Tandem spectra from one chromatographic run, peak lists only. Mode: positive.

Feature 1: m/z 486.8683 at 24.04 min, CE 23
above 20% of base peak: 58.9166, 211.8664, 322.8875, 343.0491, 411.4410

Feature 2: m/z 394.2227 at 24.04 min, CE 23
above 20% of base peak: 90.5835, 121.7233, 147.4531, 154.9882, 198.3075, 200.3332, 218.4858, 269.3306, 271.5009

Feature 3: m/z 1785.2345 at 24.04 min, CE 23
above 20% of base peak: 155.3754, 171.8280, 186.9297, 510.0211, 541.4176, 875.5635

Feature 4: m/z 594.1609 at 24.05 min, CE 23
above 20% of base peak: 68.4769, 73.6390, 75.8532, 79.3063, 80.4364, 84.3721, 201.4254, 372.8449, 508.8936

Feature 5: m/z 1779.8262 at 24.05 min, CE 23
above 20% of base peak: 179.0132, 193.7777, 198.5553, 223.6946, 275.3489, 729.2899, 1578.1714

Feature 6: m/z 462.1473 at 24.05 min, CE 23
above 20% of base peak: 82.5230, 91.4355, 176.9332, 184.3170, 199.2271, 303.1626

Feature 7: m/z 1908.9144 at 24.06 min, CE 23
above 20% of base peak: 286.6701, 325.0942, 383.0468, 454.9024, 466.5018, 517.2382, 553.7239, 813.1228, 1472.6246

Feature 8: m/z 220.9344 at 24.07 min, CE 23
above 20% of base peak: 90.9766 | 5-20%: 59.0571, 178.9421

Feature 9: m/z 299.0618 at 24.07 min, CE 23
above 20% of base peak: 79.0369, 100.0180, 146.9698, 205.2208, 225.1275, 225.2687, 232.7511, 299.0632

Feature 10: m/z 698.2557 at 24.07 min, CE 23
above 20% of base peak: 93.1231, 239.0950, 295.1032, 323.0123, 369.1222, 426.3410, 455.2052, 658.5376

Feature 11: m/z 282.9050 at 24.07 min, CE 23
above 20% of base peak: 52.4474, 69.9028, 75.2607, 84.3868, 95.4595, 103.2929, 104.6039, 110.9631

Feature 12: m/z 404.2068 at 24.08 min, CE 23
above 20% of base peak: 74.0205, 88.9525, 278.0274, 315.6957

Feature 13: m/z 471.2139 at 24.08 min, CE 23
above 20% of base peak: 62.0655, 83.9000, 139.8952, 149.0832, 152.9192, 471.2142

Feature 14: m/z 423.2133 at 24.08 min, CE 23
above 20% of base peak: 423.2145 | 5-20%: 82.0918, 191.7877, 298.7336

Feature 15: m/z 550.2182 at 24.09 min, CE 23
above 20% of base peak: 144.9305, 203.9584, 258.8815, 454.6606, 483.7801, 536.4055

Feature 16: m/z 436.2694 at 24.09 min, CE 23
above 20% of base peak: 66.0327, 85.8981, 142.9870, 232.1841, 237.8176, 301.3395

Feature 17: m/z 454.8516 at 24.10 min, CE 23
above 20% of base peak: 63.0020, 67.0539, 68.0927, 72.0323, 232.2092

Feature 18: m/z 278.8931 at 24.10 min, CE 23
above 20% of base peak: 78.0248, 135.9406, 176.8891

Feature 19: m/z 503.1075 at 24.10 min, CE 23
above 20% of base peak: 67.0609, 167.0557, 281.0510, 299.0614, 415.0364, 503.1065 | 5-20%: 85.9684, 191.8887

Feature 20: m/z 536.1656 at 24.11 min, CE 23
above 20% of base peak: 85.0293, 147.0364, 281.0511, 297.8444, 299.0624, 415.0360, 503.1059, 512.3582, 514.4953

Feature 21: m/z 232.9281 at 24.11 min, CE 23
above 20% of base peak: 80.0454, 99.0131, 110.8507, 147.8425, 202.0657, 220.1181, 232.9281

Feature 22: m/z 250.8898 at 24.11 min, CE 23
above 20% of base peak: 83.0470, 127.8407, 135.0804, 166.9114, 190.1075, 211.1920

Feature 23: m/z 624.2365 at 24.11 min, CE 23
above 20% of base peak: 69.9617, 79.0332, 132.8369, 427.3117

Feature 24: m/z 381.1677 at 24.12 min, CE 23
above 20% of base peak: 381.1674 | 5-20%: 60.9447, 126.9021, 250.8895, 312.8608

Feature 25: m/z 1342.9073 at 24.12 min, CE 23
above 20% of base peak: 255.8947, 433.5347, 513.0577, 1223.4650

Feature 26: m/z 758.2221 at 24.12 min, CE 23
above 20% of base peak: 281.0511, 299.0616, 355.0697, 359.0280, 415.0370, 429.0884, 503.1070 | 5-20%: 149.0451, 221.0847, 239.0949

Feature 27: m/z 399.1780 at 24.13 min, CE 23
above 20% of base peak: 399.1777 | below 5%: 76.9525, 164.8435, 166.8436, 222.2533, 227.9588, 233.1314, 325.9753

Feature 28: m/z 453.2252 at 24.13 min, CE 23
above 20% of base peak: 56.3461, 63.7913, 67.3948, 101.4708, 104.9228, 105.1999, 120.2692, 241.4681, 341.3790, 453.2244

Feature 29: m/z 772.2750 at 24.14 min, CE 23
above 20% of base peak: 85.2401, 136.4102, 243.0955, 369.1226, 614.2968

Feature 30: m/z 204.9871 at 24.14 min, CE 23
above 20% of base peak: 88.9781, 204.9869 | 5-20%: 84.9597

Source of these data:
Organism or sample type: Homo sapiens
Acquired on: Thermo Orbitrap Exploris 240
Preparation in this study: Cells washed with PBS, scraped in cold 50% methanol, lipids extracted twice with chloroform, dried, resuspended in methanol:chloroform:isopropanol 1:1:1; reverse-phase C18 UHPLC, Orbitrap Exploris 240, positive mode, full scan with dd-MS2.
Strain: HFF-hTERT fibroblasts
Material: cultured fibroblast cells
Time: 24 hours post infection
Treatment: HCMV infection (TB40/E-GFP)
Project: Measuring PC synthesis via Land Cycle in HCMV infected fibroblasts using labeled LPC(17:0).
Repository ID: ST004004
